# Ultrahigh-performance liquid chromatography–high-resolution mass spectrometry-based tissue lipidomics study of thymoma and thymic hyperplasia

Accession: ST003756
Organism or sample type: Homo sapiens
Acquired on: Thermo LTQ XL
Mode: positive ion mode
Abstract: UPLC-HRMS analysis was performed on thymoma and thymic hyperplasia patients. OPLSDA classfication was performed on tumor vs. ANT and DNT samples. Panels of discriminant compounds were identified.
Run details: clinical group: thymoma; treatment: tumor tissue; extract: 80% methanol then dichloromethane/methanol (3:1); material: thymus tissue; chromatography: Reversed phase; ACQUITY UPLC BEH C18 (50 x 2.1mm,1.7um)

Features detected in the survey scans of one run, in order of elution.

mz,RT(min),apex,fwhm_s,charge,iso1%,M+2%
392.286,1.27,1.6e4,36,-,-,-
408.367,1.27,9.5e3,7,-,-,-
230.247,1.27,6.5e3,20,-,-,-
794.811,1.27,6.4e3,15,-,-,-
534.353,1.27,5.7e3,8,-,-,-
585.530,1.29,2.1e4,7,1,45,-
196.822,1.29,1.5e4,12,-,-,-
320.234,1.30,2.2e4,7,1,15,-
386.325,1.30,9.6e3,10,-,-,-
983.605,1.30,5.6e3,4,1,72,-
244.190,1.32,8.4e4,6,1,7,-
963.638,1.32,7.6e4,5,1,50,11
508.338,1.32,5.6e4,6,1,18,-
408.307,1.32,3.2e4,5,1,21,-
744.508,1.32,2.3e4,10,2,105,-
348.310,1.32,2.1e4,5,-,-,-
353.265,1.32,1.9e4,4,-,-,-
504.305,1.32,1.9e4,6,1,22,-
424.281,1.32,1.8e4,7,-,-,-
682.516,1.32,1.2e4,7,1,43,-
453.165,1.32,1.0e4,8,-,-,-
105.042,1.32,9.4e3,9,-,-,-
365.312,1.32,8.4e3,8,-,-,-
634.535,1.32,7.3e3,4,-,-,-
706.503,1.32,7.1e3,5,-,-,-
406.327,1.32,6.4e3,6,-,-,-
836.556,1.32,6.3e3,5,-,-,-
437.191,1.32,5.8e3,6,-,-,-
444.361,1.32,5.7e3,10,-,-,-
576.399,1.32,5.5e3,6,-,-,-
707.500,1.33,3.9e4,5,1,41,-
691.526,1.33,3.6e4,5,1,34,-
401.246,1.33,2.6e4,6,1,15,-
685.516,1.33,1.9e4,5,1,28,-
917.782,1.33,1.4e4,6,1,63,-
686.570,1.33,1.3e4,6,1,50,-
364.341,1.33,9.1e3,6,-,-,-
690.529,1.33,6.7e3,4,-,-,-
370.276,1.35,2.5e4,7,1,15,-
461.303,1.35,1.2e4,8,1,24,-
714.602,1.35,7.8e3,5,-,-,-
307.274,1.35,5.8e3,7,-,-,-
409.182,1.35,5.7e3,15,-,-,-
722.494,1.37,2.1e4,9,2,73,-
327.336,1.37,1.4e4,19,-,-,-
546.435,1.37,1.2e4,6,-,-,-
296.294,1.37,1.0e4,7,-,-,-
1011.538,1.38,7.8e3,8,-,-,-
1011.335,1.40,6.6e3,7,-,-,-
700.481,1.42,1.5e4,8,2,75,-
678.468,1.44,1.3e4,11,1,39,-
284.206,1.44,8.3e3,16,-,-,-
558.435,1.45,8.0e4,6,1,21,3
538.384,1.47,2.3e4,7,1,18,-
429.403,1.47,1.9e4,25,-,-,-
182.103,1.47,1.2e4,17,-,-,-
769.543,1.47,7.0e3,6,2,83,-
536.405,1.47,6.8e3,9,1,54,-
426.465,1.49,8.0e3,7,1,30,-
678.970,1.49,6.9e3,11,2,74,-
747.531,1.51,8.3e3,8,2,77,-
196.818,1.51,6.7e3,3,-,-,-
656.455,1.51,5.9e3,9,2,88,-
466.328,1.52,6.2e4,8,1,13,-
240.180,1.52,9.5e3,21,-,-,-
482.418,1.54,4.6e4,5,1,15,-
725.517,1.54,1.0e4,7,2,76,-
468.342,1.58,8.7e3,7,1,31,-
703.504,1.58,8.5e3,8,2,104,-
562.420,1.58,6.2e3,8,1,31,-
356.326,1.58,5.4e3,7,-,-,-
145.169,1.60,7.3e4,17,1,4,-
113.107,1.63,5.6e4,28,-,-,-
355.306,1.63,2.9e4,6,1,10,-
681.491,1.63,1.3e4,8,2,58,-
659.478,1.65,1.1e4,7,2,82,-
145.169,1.67,6.8e4,9,-,-,-
117.138,1.67,4.5e4,51,-,-,-
130.158,1.67,3.0e4,223,-,-,-
324.216,1.67,2.2e4,16,1,15,-
196.154,1.67,5.5e3,15,-,-,-
115.122,1.69,5.0e4,24,-,-,-
150.112,1.69,6.6e3,14,-,-,-
311.305,1.71,1.4e4,9,1,14,-
637.465,1.71,1.3e4,8,2,64,-
615.452,1.73,8.0e3,9,2,62,-
355.331,1.75,1.5e4,6,1,16,-
447.324,1.75,1.5e4,7,1,15,-
387.267,1.77,5.7e3,7,-,-,-
301.321,1.78,1.4e4,7,1,12,-
365.313,1.80,2.1e4,6,1,15,-
566.560,1.80,1.6e4,4,1,16,-
619.612,1.82,5.3e4,7,1,24,6
552.400,1.82,4.0e4,8,1,23,3
186.043,1.82,2.0e4,150,-,-,-
592.575,1.82,1.9e4,7,1,33,8
327.336,1.82,1.7e4,8,1,17,-
122.096,1.82,8.2e3,221,-,-,-
578.416,1.82,6.7e3,9,1,34,-
473.339,1.82,5.7e3,9,1,25,-
388.389,1.84,6.8e4,8,1,15,-
571.427,1.84,7.7e3,8,2,59,-
145.169,1.86,6.0e4,7,-,-,-
309.289,1.88,6.1e4,10,1,13,-
414.404,1.88,2.6e4,8,1,17,-
355.367,1.90,1.3e4,10,1,19,-
549.413,1.90,6.2e3,8,2,54,-
104.106,1.91,7.6e4,20,-,-,-
324.216,1.91,1.5e4,8,-,-,-
367.334,1.95,6.2e3,7,1,25,-
510.353,1.97,2.0e4,7,1,20,-
536.369,1.97,1.1e4,9,1,30,-
372.292,2.01,6.9e4,8,1,15,2
429.278,2.01,6.3e4,8,1,12,-
741.580,2.01,5.4e4,6,1,33,7
489.335,2.01,3.0e4,9,1,20,-
769.669,2.01,2.8e4,9,-,-,-
747.588,2.01,1.3e4,7,1,40,12
563.256,2.01,1.0e4,10,1,28,-
763.561,2.01,1.0e4,7,1,46,-
788.675,2.01,6.9e3,9,1,61,-
443.266,2.01,5.6e3,10,1,27,-
742.635,2.03,7.6e4,8,1,26,6
376.341,2.03,2.8e4,8,1,17,-
475.282,2.03,7.6e3,9,1,21,-
497.264,2.03,5.6e3,11,1,28,-
741.636,2.05,1.0e4,9,-,-,-
814.556,2.05,6.3e3,15,1,47,-
368.424,2.07,1.6e4,8,1,25,-
632.453,2.07,8.7e3,10,1,27,-
504.404,2.08,1.1e4,12,1,24,-
196.822,2.08,5.5e3,25,-,-,-
123.055,2.10,4.8e4,27,-,-,-
355.331,2.12,7.1e3,8,-,-,-
113.107,2.16,6.0e4,23,-,-,-
145.169,2.18,6.2e4,20,-,-,-
111.091,2.18,4.5e4,70,-,-,-
125.986,2.18,7.1e3,118,-,-,-
174.160,2.20,7.9e4,19,-,-,-
184.073,2.22,7.0e4,56,-,-,-
151.096,2.24,1.1e4,167,-,-,-
115.122,2.26,5.2e4,35,-,-,-
126.054,2.26,1.2e4,213,-,-,-
123.055,2.28,4.8e4,27,-,-,-
962.669,2.28,4.0e4,9,1,58,17
431.177,2.28,3.1e4,8,1,19,-
167.012,2.28,2.3e4,162,-,-,-
968.683,2.28,5.9e3,9,1,33,-
934.637,2.29,1.8e4,9,1,55,18
196.154,2.31,8.0e3,52,-,-,-
564.436,2.31,7.4e3,10,1,41,-
130.086,2.33,2.2e4,250,-,-,-
538.421,2.33,1.4e4,9,1,19,-
134.986,2.33,8.6e3,79,-,-,-
174.160,2.35,8.3e4,27,-,-,-
145.169,2.37,6.6e4,13,-,-,-
104.070,2.37,3.2e4,83,-,-,-
240.180,2.37,8.9e3,170,-,-,-
113.107,2.41,6.0e4,13,-,-,-
294.981,2.45,6.2e3,48,-,-,-
113.107,2.49,6.4e4,22,-,-,-
590.452,2.49,1.7e4,10,1,33,7
610.428,2.49,7.1e3,9,1,35,-
111.091,2.51,4.4e4,19,-,-,-
484.434,2.51,5.4e3,8,1,46,-
138.054,2.53,9.6e3,248,-,-,-
194.117,2.56,6.5e3,160,-,-,-
355.331,2.64,9.4e3,8,1,18,-
116.143,2.66,3.3e4,115,-,-,-
110.059,2.66,1.7e4,250,-,-,-
410.316,2.68,1.3e4,8,1,27,-
283.299,2.70,7.9e3,10,1,17,-
125.107,2.72,2.5e4,85,-,-,-
241.252,2.72,8.8e3,10,-,-,-
500.418,2.72,7.3e3,9,1,28,-
790.555,2.72,5.4e3,21,-,-,-
104.106,2.74,4.7e4,6,-,-,-
240.268,2.74,2.3e4,9,1,9,-
516.424,2.74,1.9e4,12,1,21,-
103.122,2.76,2.2e4,185,-,-,-
184.073,2.78,5.9e4,12,-,-,-
464.371,2.78,6.7e3,35,1,29,-
104.106,2.80,4.3e4,119,-,-,-
174.160,2.82,7.8e4,13,-,-,-
115.122,2.82,5.1e4,28,-,-,-
139.122,2.82,1.9e4,177,-,-,-
145.169,2.84,6.7e4,26,-,-,-
184.169,2.84,1.2e4,130,-,-,-
774.561,2.84,1.1e4,10,1,45,13
113.107,2.86,5.9e4,15,-,-,-
772.545,2.88,9.5e3,8,1,39,-
123.055,2.89,4.8e4,7,-,-,-
800.578,2.89,1.1e4,8,1,32,-
112.075,2.89,6.9e3,210,-,-,-
814.556,2.89,6.6e3,16,1,37,-
475.355,2.91,1.2e4,9,1,18,-
796.545,2.91,1.0e4,8,1,40,-
196.826,2.91,6.0e3,22,-,-,-
338.341,2.93,6.2e4,7,1,15,-
675.674,2.93,3.2e4,7,1,33,-
649.658,2.93,1.1e4,6,1,33,-
606.447,2.93,5.6e3,12,1,43,-
383.398,2.95,2.9e4,8,1,15,-
311.305,2.99,3.5e4,8,1,14,-
416.419,2.99,1.9e4,9,1,17,-
123.055,3.01,4.6e4,9,-,-,-
822.561,3.03,6.3e3,29,1,49,-
117.138,3.05,4.5e4,162,-,-,-
125.107,3.09,2.7e4,161,-,-,-
144.101,3.09,1.8e4,215,-,-,-
304.299,3.09,5.9e3,162,-,-,-
113.107,3.11,6.4e4,33,-,-,-
115.122,3.13,5.4e4,10,-,-,-
174.160,3.17,8.1e4,12,-,-,-
151.061,3.17,6.5e3,107,-,-,-
670.466,3.18,3.8e4,10,1,38,8
642.434,3.18,1.7e4,9,1,33,-
800.577,3.28,6.9e3,12,-,-,-
698.495,3.32,7.9e3,11,1,42,-
104.070,3.34,2.9e4,175,-,-,-
114.091,3.34,9.0e3,173,-,-,-
488.392,3.38,5.9e3,10,-,-,-
796.545,3.38,5.5e3,16,1,51,-
516.424,3.40,4.0e4,10,1,20,3
814.556,3.40,6.3e3,18,1,50,-
434.374,3.44,9.7e3,9,1,23,-
109.075,3.44,9.6e3,164,-,-,-
115.122,3.46,5.1e4,22,-,-,-
134.986,3.46,1.0e4,56,-,-,-
174.160,3.48,8.1e4,26,-,-,-
171.149,3.48,4.4e4,137,-,-,-
145.169,3.50,7.4e4,40,-,-,-
647.509,3.50,1.5e4,12,1,37,-
228.149,3.52,6.3e3,129,-,-,-
798.561,3.57,2.6e4,13,1,36,7
145.169,3.59,6.9e4,7,-,-,-
115.122,3.59,5.1e4,5,-,-,-
116.106,3.59,1.6e4,216,-,-,-
100.111,3.63,2.3e4,225,-,-,-
113.107,3.65,6.4e4,8,-,-,-
115.122,3.69,5.2e4,8,-,-,-
121.122,3.69,5.1e4,12,-,-,-
673.525,3.69,2.0e4,12,1,37,9
824.576,3.69,1.2e4,17,1,52,-
125.070,3.73,5.5e3,158,-,-,-
592.468,3.75,2.8e4,13,1,28,5
168.123,3.75,1.3e4,227,-,-,-
113.107,3.81,6.3e4,16,-,-,-
121.122,3.81,6.2e4,9,-,-,-
184.073,3.81,5.0e4,61,-,-,-
172.133,3.81,8.0e3,63,-,-,-
836.540,3.81,7.6e3,19,1,45,-
184.180,3.81,7.3e3,164,-,-,-
145.169,3.83,7.2e4,8,-,-,-
171.149,3.83,4.4e4,116,-,-,-
566.452,3.83,1.4e4,12,1,26,-
143.154,3.83,1.3e4,171,-,-,-
187.126,3.83,5.8e3,37,-,-,-
141.113,3.85,1.7e4,172,-,-,-
115.122,3.90,5.3e4,20,-,-,-
111.091,3.90,4.6e4,27,-,-,-
123.055,3.92,4.6e4,64,-,-,-
324.216,3.92,3.4e4,171,1,14,-
268.299,3.92,5.8e3,24,-,-,-
141.138,3.98,6.8e3,120,-,-,-
196.820,3.98,5.4e3,21,-,-,-
670.466,4.00,6.5e4,8,1,31,6
726.528,4.00,5.4e3,8,1,52,-
374.361,4.02,6.6e3,132,-,-,-
174.160,4.04,8.3e4,25,-,-,-
121.122,4.06,6.9e4,13,-,-,-
330.336,4.06,3.1e4,213,-,-,-
798.561,4.06,1.4e4,18,1,41,-
196.820,4.10,5.6e3,20,-,-,-
279.159,4.15,6.0e4,255,-,-,-
556.527,4.15,2.1e4,9,1,28,-
102.128,4.15,6.7e3,7,-,-,-
448.390,4.17,8.2e4,9,1,16,2
121.122,4.19,6.8e4,3,-,-,-
492.439,4.19,5.0e4,8,1,18,-
447.381,4.19,5.6e3,9,-,-,-
812.541,4.21,1.3e4,13,1,46,11
824.577,4.21,1.2e4,18,1,46,-
174.160,4.23,8.2e4,8,-,-,-
367.335,4.23,4.8e4,6,1,13,-
886.556,4.23,8.6e3,13,1,49,-
1151.703,4.23,6.7e3,8,1,53,25
661.526,4.27,2.6e4,8,1,36,-
504.439,4.27,9.2e3,8,1,29,-
358.367,4.29,3.0e4,128,-,-,-
111.091,4.30,4.6e4,80,-,-,-
802.593,4.34,6.8e3,11,1,55,-
788.540,4.36,1.5e4,16,1,45,-
121.122,4.42,7.8e4,9,-,-,-
800.576,4.42,7.2e3,19,1,47,-
810.597,4.42,6.6e3,11,1,47,-
196.818,4.42,5.5e3,7,-,-,-
924.557,4.44,9.6e3,9,1,58,14
174.160,4.48,8.2e4,10,-,-,-
115.122,4.49,4.6e4,41,-,-,-
687.541,4.49,1.1e4,9,1,41,-
842.587,4.49,7.6e3,11,1,51,16
196.822,4.49,6.3e3,12,-,-,-
798.561,4.49,5.8e3,12,-,-,-
862.555,4.49,5.4e3,11,1,58,-
719.568,4.51,7.7e4,11,1,29,6
116.143,4.53,3.8e4,133,-,-,-
608.462,4.53,1.1e4,10,1,47,-
121.122,4.55,7.6e4,8,-,-,-
123.055,4.55,4.6e4,144,-,-,-
538.517,4.55,2.8e4,8,1,25,-
430.407,4.55,1.5e4,110,-,-,-
462.145,4.57,5.0e4,9,1,12,10
691.535,4.59,7.5e3,9,1,30,-
804.551,4.63,2.8e4,15,1,51,19
437.344,4.63,2.2e4,74,-,-,-
113.107,4.65,5.6e4,10,-,-,-
464.371,4.65,5.9e3,51,-,-,-
196.817,4.65,5.6e3,10,-,-,-
145.169,4.70,7.6e4,15,-,-,-
698.497,4.70,3.0e4,9,1,35,9
195.122,4.70,2.0e4,85,-,-,-
670.465,4.70,1.6e4,8,1,35,-
814.556,4.70,9.1e3,14,1,43,-
717.552,4.72,2.4e4,9,1,41,-
530.345,4.72,1.9e4,184,-,-,-
900.556,4.72,1.5e4,7,1,35,12
150.112,4.72,9.6e3,43,-,-,-
429.371,4.72,6.1e3,18,-,-,-
113.070,4.74,7.4e3,33,-,-,-
838.556,4.76,2.0e4,15,1,46,12
145.169,4.80,7.4e4,7,-,-,-
516.424,4.80,5.8e4,10,1,15,-
778.535,4.80,1.6e4,10,1,51,-
842.587,4.80,7.9e3,14,1,45,-
710.160,4.80,5.9e3,14,-,-,-
810.598,4.80,5.8e3,14,1,60,-
726.526,4.81,6.1e3,9,1,42,-
781.554,4.83,1.3e4,9,-,-,-
572.486,4.83,9.5e3,54,-,-,-
145.170,4.85,6.9e4,9,-,-,-
392.286,4.85,1.3e4,172,-,-,-
402.348,4.85,8.3e3,7,1,28,-
428.363,4.89,1.0e4,12,1,20,-
675.510,4.93,1.6e4,9,1,40,-
675.568,4.95,2.3e4,11,1,41,8
675.523,4.95,2.2e4,12,1,44,-
826.593,4.95,2.0e4,18,1,43,10
745.504,4.96,3.3e4,8,1,33,7
697.522,4.98,1.7e4,9,1,37,-
168.888,4.98,5.7e3,11,-,-,-
676.519,5.00,7.4e3,5,-,-,-
721.582,5.00,6.9e3,8,1,34,-
678.505,5.02,4.9e4,9,1,35,7
675.577,5.02,1.6e4,8,1,46,12
1011.695,5.04,6.2e3,14,2,86,-
902.609,5.07,6.9e3,19,-,-,-
196.815,5.09,7.1e3,15,-,-,-
723.537,5.11,1.4e4,10,1,47,-
702.587,5.11,1.1e4,11,-,-,-
1169.711,5.11,9.6e3,11,1,71,24
798.561,5.11,9.2e3,9,-,-,-
771.520,5.13,2.5e4,10,1,40,9
702.526,5.13,7.2e3,5,-,-,-
175.392,5.13,5.6e3,11,-,-,-
280.162,5.14,7.6e3,209,-,-,-
728.519,5.16,1.9e4,11,1,50,-
814.556,5.16,1.5e4,18,1,53,19
701.516,5.16,7.8e3,11,-,-,-
121.122,5.18,8.3e4,10,-,-,-
701.578,5.18,3.5e4,6,-,-,-
594.484,5.18,2.9e4,12,-,-,-
701.589,5.18,2.5e4,10,1,32,-
701.605,5.18,6.3e3,10,1,48,-
989.681,5.20,8.3e3,10,2,76,-
788.541,5.22,2.4e4,9,1,41,-
595.487,5.23,8.9e3,11,-,-,-
967.668,5.25,1.0e4,13,2,93,-
968.672,5.29,5.9e3,15,2,66,-
726.529,5.34,6.9e4,7,1,39,-
900.558,5.34,5.6e4,10,1,46,10
698.498,5.36,4.9e4,9,1,32,7
719.567,5.36,7.9e3,14,1,50,-
1170.744,5.38,4.3e4,6,1,58,17
115.122,5.38,4.1e4,21,-,-,-
445.366,5.38,2.2e4,21,1,25,-
804.550,5.38,2.0e4,12,1,44,-
128.193,5.38,1.5e4,4,-,-,-
860.563,5.38,1.1e4,15,1,58,17
737.577,5.38,1.1e4,12,1,44,-
429.371,5.38,9.1e3,21,-,-,-
196.814,5.38,6.9e3,13,-,-,-
128.304,5.38,5.3e3,4,-,-,-
174.160,5.40,8.3e4,19,-,-,-
145.169,5.40,7.6e4,21,-,-,-
945.654,5.40,1.1e4,11,2,72,-
926.572,5.40,5.9e3,5,1,47,-
923.642,5.40,5.7e3,26,-,-,-
774.563,5.41,4.7e4,8,1,40,11
701.533,5.41,7.0e3,11,-,-,-
